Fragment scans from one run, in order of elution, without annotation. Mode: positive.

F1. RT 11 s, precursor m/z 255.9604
114.9466|24.0
121.0039|12.5
129.9573|22.7
132.9574|100.0
142.9541|45.9
149.9611|23.5
150.9682|21.9
155.9778|18.4
156.9754|14.1
158.9345|23.7
173.9577|22.1
173.9804|14.9
191.9692|41.6
237.0627|14.9

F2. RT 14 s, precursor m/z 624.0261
289.9452|1.1
331.9537|1.1
351.9600|1.3
393.9708|3.4
413.9774|1.4
415.9731|1.7
455.9873|2.4
475.9927|3.5
477.9880|5.4
540.0045|12.8
541.0102|1.6
558.0137|4.4
622.0289|100.0
624.0306|2.0

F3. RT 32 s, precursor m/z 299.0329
92.9005|8.0
156.0700|7.4
166.9428|5.9
189.1432|5.5
198.9624|4.6
198.9930|100.0
199.0258|12.7
199.9947|19.8
200.9914|24.9
208.9868|61.4
209.9884|7.4
210.9843|23.2
212.0277|7.6

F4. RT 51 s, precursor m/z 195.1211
70.9289|1.6
74.0800|1.5
91.0524|1.6
98.9749|1.7
103.0539|1.7
104.0487|14.3
105.0526|3.8
106.8635|1.5
119.9693|1.6
131.0600|100.0
132.0632|18.6
151.1265|1.6
193.0944|1.3

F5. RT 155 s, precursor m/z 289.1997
123.0806|21.6
132.0631|49.0
145.0763|46.3
170.0825|28.8
183.0899|32.1
213.1428|42.2
215.1206|22.2
215.1580|32.6
243.1499|33.4
255.1517|100.0
256.1534|35.1
260.1793|29.9
273.1590|74.0
274.1770|21.9

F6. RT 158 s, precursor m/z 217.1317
83.9461|13.4
88.9714|12.8
91.0535|14.2
98.9740|15.6
131.0606|24.2
132.0687|46.0
133.0740|28.4
145.0784|100.0
157.0801|29.2
169.0802|15.6
175.1260|49.0
183.0940|13.6
184.1071|13.4
199.1224|53.8

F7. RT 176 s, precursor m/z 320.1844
211.1073|8.6
213.1046|9.0
222.1051|9.3
235.0916|11.3
248.1020|21.1
250.1496|9.8
253.0071|9.8
265.1497|9.1
274.1257|12.6
275.1401|13.0
276.1449|9.1
291.1599|100.0
292.1591|17.8
303.1630|22.8

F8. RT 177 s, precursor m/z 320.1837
110.1028|12.7
162.1092|6.0
211.1003|24.8
222.1021|6.1
234.0961|6.0
247.1055|9.1
248.1048|15.9
249.1111|14.7
270.1107|5.9
274.1364|8.3
291.1608|100.0
292.1668|21.5
303.1610|15.1
305.1371|5.8

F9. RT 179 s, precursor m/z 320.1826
104.8564|9.1
202.1359|9.6
211.0963|16.1
241.1338|9.9
248.1033|12.0
274.1335|17.1
275.1416|11.2
290.9940|10.8
291.0584|10.6
291.1631|100.0
292.1622|34.7
293.1655|11.2
303.2055|10.8
320.1868|15.7

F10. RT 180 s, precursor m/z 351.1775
107.0613|16.2
197.1087|12.0
215.1184|19.4
224.9683|12.4
230.1286|21.1
258.1860|11.6
261.1115|11.2
263.1333|14.1
292.1859|12.0
301.1558|13.1
323.1903|15.6
324.1864|15.4
333.1736|18.6
351.1800|100.0

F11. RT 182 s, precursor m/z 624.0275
331.9520|1.5
351.9599|1.4
393.9699|3.8
413.9754|2.0
415.9754|2.6
455.9885|2.3
475.9965|1.7
477.9884|3.4
478.9813|1.3
540.0074|13.7
541.0094|2.3
558.0160|4.6
622.0289|100.0
624.0355|2.8

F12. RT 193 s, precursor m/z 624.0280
289.9457|1.1
329.9601|1.4
353.9545|1.1
393.9681|3.2
413.9772|2.5
415.9721|1.6
455.9875|3.0
475.9929|3.7
477.9870|3.8
540.0056|10.7
541.0107|2.9
558.0124|4.2
622.0284|100.0

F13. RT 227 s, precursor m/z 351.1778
125.0779|10.5
211.0992|13.5
221.0721|11.2
227.2018|11.4
235.0950|18.6
236.1067|64.6
237.1102|14.0
243.8867|16.3
247.1081|14.0
322.1631|10.2
336.1573|20.0
336.2331|10.5
337.1513|10.2
351.1828|100.0

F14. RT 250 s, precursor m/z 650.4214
104.9868|6.3
133.0862|5.1
161.1234|5.0
393.9718|5.6
434.9521|5.0
475.9898|4.6
477.9870|7.9
478.9861|6.2
540.0057|9.5
622.0269|100.0
622.1616|5.1
623.0207|14.4
623.0266|13.3
624.0310|5.5

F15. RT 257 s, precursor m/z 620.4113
125.9897|16.2
269.9370|10.7
290.9274|12.4
331.9534|19.1
351.9601|11.5
393.9685|24.3
413.9765|17.2
415.9743|23.1
455.9902|22.7
457.9795|11.4
475.9945|37.6
477.9906|45.2
540.0031|100.0
558.0147|44.9

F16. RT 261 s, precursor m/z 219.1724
107.0847|31.6
119.0831|62.2
121.1000|30.4
128.0616|22.0
131.0830|23.6
133.0998|59.3
147.0806|31.8
161.1324|25.0
170.1075|22.7
173.0965|37.6
175.1468|36.2
187.1143|43.5
203.1436|100.0
204.1479|22.0

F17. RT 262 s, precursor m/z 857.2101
173.0927|7.5
203.1579|9.9
219.1758|100.0
220.1788|14.4
221.1717|7.7
240.9671|10.6
244.9562|7.7
246.9709|8.7
538.7686|8.2
543.7603|8.1
622.0170|16.4
623.0009|8.1
632.7720|7.9
644.8593|8.4

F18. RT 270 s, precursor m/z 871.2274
72.9513|3.6
127.0764|3.4
184.8929|4.2
203.0730|3.5
233.1913|100.0
233.2434|6.0
234.1932|17.5
235.1964|4.7
239.1464|3.6
514.8004|3.5
622.0355|10.2
644.3296|3.8
647.4224|3.6
746.8262|3.8

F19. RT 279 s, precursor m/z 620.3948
289.9421|7.0
309.9542|6.6
351.9630|10.2
393.9695|16.4
395.9729|6.6
413.9758|9.7
415.9710|15.3
455.9880|11.3
475.9884|15.3
477.9904|22.6
478.9876|6.8
540.0060|100.0
541.0095|15.9
558.0116|32.0

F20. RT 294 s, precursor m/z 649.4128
103.0730|6.1
133.0890|6.9
147.0989|21.4
172.9804|8.3
415.9711|7.5
427.4702|6.0
431.8558|6.3
449.3186|6.4
475.9867|7.7
478.0207|6.5
540.0107|17.3
621.8851|7.3
622.0274|100.0
623.0424|16.4

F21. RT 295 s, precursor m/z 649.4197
133.0897|9.7
176.1146|8.8
266.9373|7.4
393.9839|8.8
458.9846|7.4
464.9253|8.4
467.8799|7.5
494.0079|7.8
515.1930|8.1
540.0000|18.0
551.7281|7.4
583.7256|8.3
622.0249|100.0
623.0275|20.9

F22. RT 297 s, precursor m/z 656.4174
133.0896|13.9
327.2170|16.0
342.8913|14.1
372.2982|15.3
402.3003|13.2
475.9926|21.1
514.9630|12.9
535.3773|13.4
540.0006|15.8
540.0273|19.6
546.8673|13.6
622.0319|100.0
623.1157|16.3
624.0474|15.8

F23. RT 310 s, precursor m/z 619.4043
269.9362|12.1
289.9378|14.2
291.9459|12.6
331.9525|16.3
391.9719|16.4
393.9682|28.4
413.9790|19.9
415.9734|15.0
455.9860|42.7
475.9980|41.1
477.9899|53.3
540.0056|100.0
541.0073|18.0
558.0176|36.0

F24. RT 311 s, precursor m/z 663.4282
96.0666|15.0
103.0809|12.7
124.0881|12.5
129.0726|10.7
133.0897|12.3
160.1079|12.3
162.1120|14.3
177.1161|11.4
206.1335|10.9
338.9663|14.3
356.8572|10.5
563.8634|11.8
622.0277|100.0
623.0351|12.1

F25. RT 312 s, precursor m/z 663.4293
103.0750|29.0
177.1127|28.3
187.9719|11.7
191.1305|11.7
196.9676|12.2
204.1371|14.3
221.1404|12.2
351.9683|12.9
476.0013|15.2
516.0284|12.2
553.7993|15.9
619.9973|12.6
622.0292|100.0
623.0221|17.1

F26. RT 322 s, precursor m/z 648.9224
122.9962|9.5
147.1060|12.0
184.1285|11.2
185.8839|9.7
210.0778|11.0
251.1574|10.9
275.0852|10.3
388.9008|10.3
468.8008|9.3
478.0337|10.9
478.7992|9.0
539.9742|9.7
622.0254|100.0
622.1185|10.5

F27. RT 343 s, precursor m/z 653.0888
103.0723|10.0
275.9962|10.7
351.9573|12.8
378.8728|11.3
384.3110|11.9
414.2536|11.3
425.0441|11.7
475.9991|10.5
540.0082|21.8
558.0312|20.7
622.0313|100.0
622.1484|12.1
623.0237|20.5
624.0460|10.7

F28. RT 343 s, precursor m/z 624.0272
289.9438|1.9
331.9566|2.3
351.9588|1.9
393.9723|3.7
413.9756|2.8
415.9755|3.1
455.9879|3.3
475.9952|2.4
477.9915|4.4
478.9836|1.7
540.0042|16.1
541.0068|2.3
558.0146|5.2
622.0292|100.0

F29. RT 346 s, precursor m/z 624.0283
269.9332|2.1
331.9545|1.8
353.9551|1.7
393.9720|2.1
413.9769|2.8
415.9781|2.9
455.9874|2.9
475.9972|3.1
477.9858|5.5
540.0060|11.3
541.0064|2.0
558.0128|3.5
622.0291|100.0
624.0281|1.9

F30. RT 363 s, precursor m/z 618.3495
269.9364|10.5
329.9600|15.3
349.9715|10.1
373.9749|9.2
393.9729|23.6
395.9648|9.1
413.9767|18.5
415.9712|15.3
455.9840|31.9
475.9908|17.4
477.9861|41.9
540.0067|100.0
540.0809|12.1
558.0139|35.5

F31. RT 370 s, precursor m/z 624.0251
290.9302|2.0
331.9529|2.7
373.9640|2.2
393.9730|3.0
413.9749|2.9
415.9703|3.5
455.9857|3.4
475.9957|4.0
477.9895|7.8
540.0080|11.7
541.0093|2.3
558.0181|6.6
622.0278|100.0
624.0281|3.1

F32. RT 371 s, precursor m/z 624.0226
269.9343|2.0
289.9406|2.7
353.9530|2.1
393.9691|5.1
413.9784|3.2
415.9728|2.9
455.9862|6.1
475.9939|4.3
477.9910|9.3
478.9883|3.6
540.0073|17.8
541.0065|2.2
558.0182|4.4
622.0297|100.0

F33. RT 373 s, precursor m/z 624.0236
228.9812|2.4
331.9549|2.7
332.9422|2.4
393.9710|6.5
413.9781|3.9
415.9798|3.1
455.9890|5.8
475.9938|4.0
477.9887|6.4
478.9813|2.3
540.0056|18.2
558.0153|6.2
622.0284|100.0
624.0279|3.4

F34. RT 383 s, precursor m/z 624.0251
250.9157|2.0
331.9558|2.3
351.9692|2.1
354.9480|2.0
393.9744|2.4
413.9771|2.2
415.9749|2.6
455.9879|3.3
475.9938|6.1
477.9963|2.4
540.0062|15.4
558.0156|4.8
559.0192|2.1
622.0296|100.0

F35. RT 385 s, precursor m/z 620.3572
269.9368|11.3
351.9615|10.7
393.9731|24.8
397.2337|9.2
413.9775|16.1
415.9723|16.4
455.9899|11.6
475.9955|26.7
477.9898|35.5
478.9837|10.1
540.0038|100.0
541.0114|11.2
558.0150|39.5
567.3256|9.7

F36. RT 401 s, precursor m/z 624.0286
290.9311|1.8
393.9711|2.7
395.9623|1.9
413.9752|2.3
415.9746|3.3
455.9987|3.0
475.9948|3.8
476.9910|2.2
477.9883|3.9
540.0062|13.2
541.0085|4.0
558.0148|5.4
622.0295|100.0
624.0375|3.3

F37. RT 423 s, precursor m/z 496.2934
78.9609|11.6
141.0666|67.7
146.0510|12.9
149.0634|28.0
159.0785|37.3
163.1171|23.4
186.9947|10.3
201.0869|100.0
201.1184|12.7
202.0952|14.6
219.1777|37.8
245.9288|10.9
307.1330|17.7
367.1540|25.5

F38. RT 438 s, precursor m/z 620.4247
269.9409|10.7
351.9575|16.9
353.9627|11.9
393.9670|37.7
413.9731|32.0
415.9743|20.5
455.9894|22.6
457.9856|16.2
475.9984|23.9
477.9846|32.7
540.0061|100.0
541.0120|12.2
558.0231|39.6
559.0050|15.6

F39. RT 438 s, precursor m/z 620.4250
289.9417|13.0
290.0070|13.2
370.9571|14.8
393.9700|47.3
413.9835|34.0
415.9783|14.3
455.9938|34.8
457.9813|13.3
475.9974|15.9
477.9877|35.3
478.9885|13.2
493.9987|13.0
540.0095|100.0
558.0150|43.6

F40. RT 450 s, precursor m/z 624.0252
311.9386|2.2
331.9614|2.8
353.9507|2.9
371.9574|2.0
393.9664|2.6
411.9906|2.0
415.9684|2.6
457.9741|3.6
475.9911|2.4
477.9901|7.4
540.0021|14.6
558.0200|3.8
622.0275|100.0
624.0273|4.2

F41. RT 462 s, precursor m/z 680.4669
177.1127|25.3
186.9947|17.0
228.9843|23.1
439.2073|28.7
440.1929|22.3
495.2660|87.5
496.2691|29.2
551.3339|100.0
552.3371|64.1
607.3868|35.1
608.3897|34.0
609.3934|17.0
663.4541|69.9
664.4702|30.9

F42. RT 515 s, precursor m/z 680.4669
184.8923|10.9
186.9947|13.5
269.0006|14.6
383.1405|16.1
439.2065|29.3
495.2684|100.0
496.2704|33.6
551.3302|93.3
552.3304|51.4
607.3899|73.3
608.3970|42.6
663.4520|66.7
664.4523|25.0
665.4565|12.7

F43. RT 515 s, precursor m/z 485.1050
186.9930|16.6
207.0308|21.8
209.0258|19.0
225.0564|21.1
226.0581|18.5
227.0437|19.9
260.8650|19.2
283.0504|37.9
283.2631|15.9
287.0048|14.9
300.0647|22.0
301.0596|31.5
302.0599|18.7
485.1120|100.0

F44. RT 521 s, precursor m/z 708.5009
186.9950|15.7
228.9827|12.5
268.9994|13.9
439.2056|20.9
440.2151|14.1
495.2650|100.0
496.2711|29.4
551.3270|86.3
552.3354|40.2
607.3903|81.9
608.3942|32.0
609.4035|14.5
663.4515|32.2
664.4549|27.8

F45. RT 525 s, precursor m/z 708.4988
186.9997|13.4
254.9771|11.4
268.9960|17.2
439.2015|15.2
495.2682|72.5
496.2669|29.6
551.3305|92.0
551.3968|15.4
552.3334|20.4
607.3907|100.0
608.3939|27.0
663.4537|64.4
664.4560|35.3
665.4646|14.6

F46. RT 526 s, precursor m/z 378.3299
104.9932|8.9
129.9877|17.0
132.9879|7.1
133.0888|8.0
133.9827|5.5
184.9852|9.8
186.9920|6.1
211.9876|7.7
221.9695|8.0
250.1535|6.2
294.9736|5.7
321.1938|6.8
362.3444|7.7
378.3337|100.0

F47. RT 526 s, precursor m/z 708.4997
269.0032|10.2
271.0077|10.0
439.2083|15.3
495.2663|100.0
496.2680|37.5
551.3333|74.5
552.3340|42.3
553.3281|11.0
607.3878|77.1
608.3922|28.9
610.4150|10.5
663.4505|65.4
664.4499|25.6
665.4728|10.2

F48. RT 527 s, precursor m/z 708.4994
228.9847|27.1
439.2003|17.1
440.2052|13.8
495.2645|96.3
496.2685|19.8
497.2721|13.3
551.3287|100.0
552.3292|30.9
553.3411|17.0
607.3900|52.5
608.3960|44.2
663.4515|61.3
664.4553|48.5
665.4703|12.8

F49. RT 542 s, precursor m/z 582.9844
94.9416|20.5
104.9905|100.0
117.0989|18.5
184.8854|25.4
185.8978|17.5
186.9944|80.2
203.9585|18.2
214.9774|17.2
228.9713|21.4
282.2830|31.3
283.2854|18.2
299.3067|24.1
329.3022|19.1
348.8881|18.8

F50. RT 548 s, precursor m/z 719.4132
104.9933|2.5
159.0826|2.6
161.0861|2.7
172.9779|2.6
226.8745|3.2
228.9825|8.2
268.9979|4.5
301.1741|2.3
362.9544|2.3
441.2375|7.1
474.1950|3.0
474.9965|4.6
475.2010|2.3
719.4230|100.0

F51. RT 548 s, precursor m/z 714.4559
159.0771|41.7
219.1747|19.9
307.1313|93.3
308.1412|18.5
325.1438|13.8
362.4470|13.0
363.1940|26.8
364.2002|15.0
441.2479|13.2
473.1915|100.0
474.1965|60.4
475.1980|14.8
529.2559|15.2
585.3165|11.4

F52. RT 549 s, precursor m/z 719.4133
146.9754|5.5
172.9835|6.4
184.8850|6.1
187.0021|5.7
228.9826|24.2
269.0037|12.8
326.8891|6.5
429.7809|6.4
435.9868|5.8
548.4044|5.7
556.2180|6.3
621.3663|6.1
713.1759|5.7
719.4230|100.0

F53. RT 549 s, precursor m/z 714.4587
159.0775|55.8
222.0438|23.4
254.9921|27.9
268.9995|41.2
307.1310|63.7
308.1381|26.1
325.1446|31.0
326.1411|24.3
384.1442|24.8
473.1131|25.7
473.1895|100.0
474.1958|50.9
529.2595|39.8
553.3394|31.4

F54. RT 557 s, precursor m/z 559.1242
209.0340|18.6
223.0642|50.4
228.0417|17.1
228.9863|15.6
283.0491|23.5
284.0425|23.3
285.0200|15.4
287.0096|23.1
301.0542|17.3
303.0726|18.6
357.0729|23.5
358.0726|16.2
359.0625|28.0
559.1317|100.0

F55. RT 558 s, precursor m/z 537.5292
115.0529|14.4
129.9881|17.2
155.0981|14.4
184.8918|19.6
186.9969|26.4
211.9894|19.3
223.0619|26.4
268.9996|15.6
282.2838|100.0
283.2602|42.5
284.2760|20.8
371.1665|38.2
372.1700|29.2
459.3054|13.2

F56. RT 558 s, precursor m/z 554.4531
207.0332|19.9
223.0660|94.6
224.0637|22.0
225.0452|37.5
267.0013|34.2
281.0526|45.2
285.0116|27.5
299.0626|53.0
300.0610|15.4
355.0728|100.0
356.0716|38.4
357.0679|20.0
371.1070|28.5
372.1072|17.3

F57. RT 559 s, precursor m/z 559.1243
223.0615|33.0
225.0502|28.3
225.0728|27.7
226.0542|26.5
227.0433|21.2
228.9840|23.7
267.0041|24.6
281.0555|22.8
283.0495|25.4
299.0679|19.5
300.0627|21.5
357.0700|38.0
358.0776|25.2
559.1314|100.0

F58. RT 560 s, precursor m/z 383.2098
76.9837|14.2
114.0907|10.7
127.0430|10.7
135.0043|12.3
184.9202|11.3
192.1280|14.2
215.1873|11.0
286.1372|12.1
301.0771|11.8
301.2130|100.0
302.2119|22.5
304.9817|12.1
323.2426|12.3
369.1422|14.7

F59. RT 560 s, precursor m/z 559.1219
223.0618|37.8
225.0429|46.6
227.0396|37.8
228.9943|35.8
241.1313|37.2
283.0512|47.3
302.0578|50.7
334.8861|39.2
355.0690|37.2
355.6830|35.8
357.0673|100.0
482.3789|39.9
516.3906|38.5
559.1274|49.3

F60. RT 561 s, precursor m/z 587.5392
105.9961|88.7
176.1625|94.3
199.1677|83.0
199.9909|84.9
279.1539|90.5
282.2824|83.0
301.9268|86.8
324.2483|100.0
336.2634|86.8
371.1642|100.0
552.4724|84.9
584.3230|84.9
585.4571|88.7
585.5151|84.9

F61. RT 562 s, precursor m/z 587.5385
133.1029|63.5
186.9951|100.0
251.1369|70.3
257.0829|67.5
269.0034|63.5
282.2876|81.0
357.1368|77.0
399.7454|73.0
402.9483|58.1
427.1555|59.4
448.9749|62.1
475.1744|58.1
554.8690|78.4
585.5237|83.8

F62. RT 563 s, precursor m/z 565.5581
173.0047|15.5
182.8955|15.5
281.2992|30.3
282.2801|100.0
283.2830|28.3
284.2910|16.6
284.8613|16.9
299.3086|23.6
299.3566|15.7
309.3220|28.6
310.3130|89.5
311.3137|36.7
327.3348|57.1
328.3391|14.9

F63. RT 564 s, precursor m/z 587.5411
107.0471|61.9
133.0822|64.5
133.0983|73.7
228.9816|100.0
248.2111|68.4
337.1688|59.2
343.1468|68.4
364.9541|59.2
385.1586|57.9
469.9745|63.2
489.3581|60.5
539.5329|57.9
540.8501|59.2
585.5743|57.9

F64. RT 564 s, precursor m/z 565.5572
104.9949|20.0
186.9983|17.1
244.8578|13.4
282.2832|100.0
299.3095|21.3
300.3103|19.8
300.9098|12.8
309.8216|11.5
310.3141|78.7
311.3213|14.7
312.3363|13.0
327.3369|22.6
402.3018|11.5
565.5588|15.1

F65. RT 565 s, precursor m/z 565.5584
186.9954|38.2
254.9829|15.7
281.3011|39.2
282.2843|76.0
283.2805|29.9
299.3066|41.2
300.3166|16.9
308.3009|15.7
309.3296|23.3
310.3134|100.0
311.3148|63.7
327.3386|27.2
405.0026|15.2
565.5662|21.1

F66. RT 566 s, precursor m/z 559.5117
81.1139|16.4
132.1320|12.4
164.9250|12.6
181.1597|11.4
186.9870|11.4
208.8929|11.9
214.2234|13.9
227.1999|11.9
228.9878|27.8
256.9108|11.4
266.8905|16.4
284.2742|11.9
287.0148|11.1
559.5150|100.0

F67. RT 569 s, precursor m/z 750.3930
227.1999|24.6
269.0058|15.2
270.0077|20.0
273.2555|11.5
352.9591|12.7
693.3357|12.9
695.3776|15.4
708.0566|11.0
709.3774|100.0
709.4520|12.1
710.3884|48.7
711.3799|99.6
712.3862|30.0
713.4006|12.5

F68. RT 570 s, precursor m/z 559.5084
128.9579|38.3
172.9845|52.3
184.8896|44.9
199.1064|51.4
211.9911|47.7
224.8829|43.0
228.9881|100.0
244.9917|45.8
246.9627|39.3
355.0730|65.4
356.8851|49.5
357.0602|66.4
417.0077|41.1
473.9447|45.8

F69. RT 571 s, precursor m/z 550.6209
141.9945|42.6
144.0755|50.0
207.0290|46.3
217.0060|58.3
242.8550|43.5
270.2920|43.5
283.2827|44.5
298.3593|54.7
302.9959|44.5
324.3276|50.0
356.0718|49.1
387.0029|52.8
407.3631|52.8
429.3135|100.0

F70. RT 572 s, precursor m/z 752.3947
190.1244|12.5
227.2060|16.0
311.1181|12.7
453.2236|12.0
519.8319|13.0
685.4760|11.6
693.3467|21.1
709.3791|100.0
710.3841|54.0
711.3807|87.5
711.4681|16.0
712.3815|44.4
714.3813|15.3
749.5281|16.9

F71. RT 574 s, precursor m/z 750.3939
129.9874|12.5
186.9980|24.1
221.1562|11.6
228.9852|20.4
589.0058|12.3
647.4306|14.5
693.3786|16.6
709.3774|100.0
710.3848|74.0
710.4858|12.3
711.3840|66.8
711.7655|11.6
712.3802|23.1
713.3859|12.5

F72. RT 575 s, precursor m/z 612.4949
133.0880|18.6
239.0975|22.5
281.0541|23.0
281.2962|25.8
282.2832|100.0
283.2813|31.0
299.0629|19.5
299.3066|35.9
309.3269|18.0
310.3119|75.5
327.3367|30.7
355.0729|45.9
356.0701|26.4
565.5591|37.5

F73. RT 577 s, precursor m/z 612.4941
221.0868|40.1
239.0979|44.2
281.0524|63.3
282.2812|69.9
283.2841|42.5
299.3061|41.4
309.3310|47.2
310.3111|100.0
327.3386|52.2
328.3443|33.4
355.0728|79.0
356.0730|36.7
565.5656|55.5
566.5669|37.6

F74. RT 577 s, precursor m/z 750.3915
189.9764|7.8
230.9859|6.3
268.9950|12.6
270.9659|7.5
311.1672|8.7
490.1460|6.9
495.2661|7.3
653.3282|6.9
693.3408|7.1
695.3293|8.1
709.3819|100.0
710.3842|54.0
711.3795|80.5
712.3865|31.0

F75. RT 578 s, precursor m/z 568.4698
127.1442|11.0
133.0930|11.9
186.9990|37.6
227.2075|10.8
237.0823|11.2
257.0478|10.8
266.8928|14.6
282.2817|100.0
283.2729|17.1
299.3002|21.2
309.3260|19.3
310.3133|55.7
311.3221|18.5
387.1945|10.8

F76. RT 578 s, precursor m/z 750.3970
187.0073|8.2
247.1689|5.2
269.0002|7.1
333.9886|5.1
434.0710|5.5
498.8790|4.9
505.0851|4.9
685.4260|5.6
709.3831|100.0
710.1530|9.1
710.3779|32.4
710.4504|7.1
711.3834|47.6
712.3848|23.9

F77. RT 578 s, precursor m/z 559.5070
137.0921|46.3
153.0865|48.4
184.1238|59.0
184.8873|100.0
228.9876|72.6
240.9157|46.3
244.0121|49.5
308.2764|55.8
360.9233|53.7
392.0813|47.4
393.8354|47.4
431.1841|62.1
500.2657|48.4
557.4345|57.9

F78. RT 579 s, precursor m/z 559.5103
223.0586|11.6
226.2746|12.1
228.9851|30.9
229.9929|12.9
230.9438|15.9
243.1773|14.9
266.9011|22.1
317.2084|12.6
346.1702|13.1
459.2804|12.6
510.8398|15.2
515.4117|12.6
557.4930|20.8
559.5149|100.0

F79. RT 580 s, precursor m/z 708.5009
384.1511|4.6
439.2031|29.2
440.2064|7.2
495.2682|98.0
496.2701|24.5
551.3293|100.0
552.3322|27.1
553.3339|7.7
607.3935|61.8
608.3967|28.6
609.3970|11.0
663.4537|67.5
664.4620|30.4
665.4637|8.4

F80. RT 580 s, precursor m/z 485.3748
109.1020|50.6
129.9897|100.0
132.9883|56.6
172.9748|61.5
177.0534|47.0
184.1320|48.2
184.8880|53.0
184.9857|66.3
186.9952|54.2
227.2094|47.0
386.8465|51.8
406.7453|47.0
435.0454|54.2
476.0292|62.6

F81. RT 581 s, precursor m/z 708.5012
383.1405|4.4
439.2053|20.1
495.2679|100.0
496.2723|32.4
497.2660|5.9
551.3311|94.5
552.3351|28.3
553.3367|17.9
607.3922|68.4
608.3952|33.2
609.3992|7.5
663.4558|62.4
664.4608|32.3
665.4600|4.5

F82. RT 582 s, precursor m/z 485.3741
129.9872|95.8
143.1033|53.2
155.0687|58.5
156.1378|53.2
158.9758|69.2
160.0834|50.0
177.1090|78.7
184.8885|100.0
187.0115|45.8
231.0497|53.2
233.1612|58.5
266.8929|47.9
284.2575|56.4
447.1608|61.7

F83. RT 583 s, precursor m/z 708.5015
383.1438|5.7
439.2057|23.4
440.2088|8.3
495.2684|83.5
496.2686|29.0
497.2750|8.0
551.3299|100.0
552.3332|35.7
553.3372|7.6
607.3909|70.1
608.3943|26.8
609.3977|9.1
663.4554|65.0
664.4576|31.9

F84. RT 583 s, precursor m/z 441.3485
101.0736|18.2
135.1202|14.3
166.9821|14.1
187.0037|12.1
189.9764|11.6
274.9113|14.3
274.9707|12.7
357.1349|12.1
385.1794|18.2
386.1858|12.1
395.9655|12.7
398.2519|12.7
422.4463|12.7
441.3547|100.0

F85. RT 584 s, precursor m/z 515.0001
104.9915|54.3
133.0937|12.4
137.1387|12.4
163.0000|12.4
184.8906|23.7
186.9951|100.0
203.0681|12.1
205.1192|12.1
266.8980|21.2
269.0029|62.9
270.0125|15.4
280.9513|13.1
289.8872|13.9
311.1250|21.5

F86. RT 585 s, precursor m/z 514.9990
49.9076|12.4
104.9890|29.9
136.0719|12.9
160.0104|13.3
184.8891|38.8
186.9973|100.0
213.1304|12.4
233.1217|11.3
266.8945|43.9
268.9995|45.1
270.0157|20.0
348.8934|12.6
359.0030|10.8
513.4198|14.5

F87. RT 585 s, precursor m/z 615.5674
123.1202|82.3
133.0838|87.1
178.1208|87.1
184.8965|83.9
226.8770|87.1
227.2031|93.5
282.2771|82.3
283.0517|85.5
287.0098|96.7
366.8445|85.5
402.9761|82.3
417.0685|85.5
595.4850|100.0
613.5656|91.9

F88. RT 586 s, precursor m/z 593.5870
163.1423|10.8
184.8909|17.6
186.9967|16.8
200.8668|11.0
255.9269|10.0
266.8920|13.6
267.9042|10.6
269.0012|21.8
301.2091|10.0
309.3264|19.4
310.3139|100.0
311.3173|21.0
327.3372|46.3
511.3300|10.4

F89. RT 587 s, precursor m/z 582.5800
184.8829|6.3
188.1091|5.8
233.1643|6.5
266.8909|8.2
281.2944|13.1
282.2815|100.0
283.2840|30.5
299.3096|38.4
300.3169|11.6
310.3095|8.9
346.7973|6.3
373.1674|6.3
537.5375|11.5
538.5504|15.0

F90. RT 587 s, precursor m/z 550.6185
104.9914|100.0
129.9875|82.6
161.0182|57.0
202.8982|53.5
279.9857|53.5
282.2889|55.8
283.2861|60.5
296.2531|53.5
347.9189|55.8
356.0742|65.1
377.0070|59.3
385.1819|81.4
406.7574|66.3
547.4418|61.6

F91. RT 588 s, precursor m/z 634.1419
184.8911|48.0
223.0642|54.9
224.0669|59.5
225.0636|43.9
269.0001|42.8
270.9955|56.1
287.0112|45.1
299.0648|48.5
301.0627|74.6
302.0588|65.3
310.3111|89.6
357.0714|100.0
359.0640|55.5
363.0389|51.5

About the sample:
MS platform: impact
Study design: Marine sea surface water and sea spray aerosol samples were collected over a period of weeks in a mesocosm-type study (CAICE). Surface water was extracted on C18 or carbon (CARB) solid-phase filters and compared with aerosol samples by LC-MS.
Material: sea surface water
Method: injection 20 uL
Extract: C18 solid-phase filter
Title: CAICE CARB C18 Aerosol Headspace Samples Maxis Impact LCMS Runs
Keywords: CAICE
